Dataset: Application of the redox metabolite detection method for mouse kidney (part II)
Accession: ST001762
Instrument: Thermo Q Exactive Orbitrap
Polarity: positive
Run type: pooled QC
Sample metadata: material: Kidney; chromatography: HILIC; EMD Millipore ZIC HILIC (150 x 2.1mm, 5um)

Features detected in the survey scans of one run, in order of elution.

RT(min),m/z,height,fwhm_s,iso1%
2.99,155.118,6.3e4,25,-
2.99,476.199,5.9e4,15,-
2.99,436.160,5.7e4,18,-
2.99,270.315,5.7e4,28,-
2.99,415.212,5.3e4,16,-
3.01,400.116,2.6e5,22,-
3.01,268.960,1.6e5,46,-
3.01,121.966,1.4e5,49,-
3.01,317.150,8.6e4,69,-
3.01,105.034,6.9e4,12,-
3.01,244.190,6.8e4,25,-
3.01,600.520,6.6e4,16,-
3.01,144.102,6.1e4,18,-
3.01,130.967,6.0e4,36,-
3.01,394.353,5.4e4,25,-
3.01,149.060,5.2e4,12,-
3.01,326.378,4.8e4,13,-
3.04,149.013,2.4e5,61,-
3.04,127.112,1.8e5,40,-
3.04,105.954,1.0e5,42,-
3.04,245.149,8.4e4,68,-
3.04,685.204,7.2e4,44,-
3.04,852.799,6.6e4,33,-
3.04,189.149,6.3e4,13,-
3.04,141.139,6.2e4,167,-
3.04,129.091,5.7e4,138,-
3.04,190.050,5.5e4,9,-
3.06,233.915,3.0e5,18,-
3.06,237.911,6.9e4,21,-
3.06,338.342,6.8e4,24,-
3.06,306.300,6.7e4,18,-
3.06,156.138,6.2e4,52,-
3.06,138.091,5.6e4,30,-
3.06,169.097,5.2e4,9,-
3.06,250.086,4.8e4,12,-
3.09,399.347,1.0e5,236,-
3.09,176.055,7.8e4,16,-
3.09,358.201,6.2e4,10,-
3.09,341.397,5.0e4,19,-
3.11,102.055,3.0e5,13,-
